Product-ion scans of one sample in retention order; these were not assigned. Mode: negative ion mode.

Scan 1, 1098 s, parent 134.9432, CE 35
<mz_array>59.013 58.988 110.116 83.934</mz_array>
<intensity_array>100 53 44 44</intensity_array>

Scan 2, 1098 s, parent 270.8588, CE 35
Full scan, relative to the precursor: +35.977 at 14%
<mz_array>132.946 73.321 75.622 162.612 83.384 54.591 70.126 59.013 76.443 89.948 52.588 55.575</mz_array>
<intensity_array>100 55 55 53 53 52 51 51 49 47 46 44</intensity_array>

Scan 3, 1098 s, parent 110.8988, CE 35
<mz_array>107.417</mz_array>
<intensity_array>100</intensity_array>

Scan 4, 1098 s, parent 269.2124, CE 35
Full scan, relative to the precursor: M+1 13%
<mz_array>269.212 150.005 186.978 149.998</mz_array>
<intensity_array>100 59 58 51</intensity_array>

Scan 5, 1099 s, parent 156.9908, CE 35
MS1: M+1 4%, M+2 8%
<mz_array>59.014</mz_array>
<intensity_array>100</intensity_array>

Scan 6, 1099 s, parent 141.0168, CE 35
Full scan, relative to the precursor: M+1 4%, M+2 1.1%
<mz_array>59.014</mz_array>
<intensity_array>100</intensity_array>

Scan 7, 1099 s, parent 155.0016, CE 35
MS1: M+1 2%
<mz_array>59.014</mz_array>
<intensity_array>100</intensity_array>

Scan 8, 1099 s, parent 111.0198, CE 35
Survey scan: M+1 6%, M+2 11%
<mz_array>111.020 57.991 79.111 57.982</mz_array>
<intensity_array>100 47 41 40</intensity_array>

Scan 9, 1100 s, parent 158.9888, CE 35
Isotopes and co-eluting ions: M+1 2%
<mz_array>59.014 61.018</mz_array>
<intensity_array>100 5</intensity_array>

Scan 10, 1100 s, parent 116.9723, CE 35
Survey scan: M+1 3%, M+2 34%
<mz_array>59.013 73.029 99.925 84.961 75.100</mz_array>
<intensity_array>100 74 43 30 26</intensity_array>

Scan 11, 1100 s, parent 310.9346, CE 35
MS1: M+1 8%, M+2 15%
<mz_array>59.013 89.915 222.213 178.827 211.115 66.016</mz_array>
<intensity_array>100 35 29 28 28 25</intensity_array>

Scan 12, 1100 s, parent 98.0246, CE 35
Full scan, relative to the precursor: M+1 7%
<mz_array>66.038 98.024 52.086 87.796 71.691 59.782 73.167 93.534 58.740</mz_array>
<intensity_array>100 92 86 85 83 82 81 76 74</intensity_array>

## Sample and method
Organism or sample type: Vibrio cholerae
Instrument: Thermo Fusion Orbitrap
Material: bacterial cells
Strain: N16961 background
Method: hilic neg
Run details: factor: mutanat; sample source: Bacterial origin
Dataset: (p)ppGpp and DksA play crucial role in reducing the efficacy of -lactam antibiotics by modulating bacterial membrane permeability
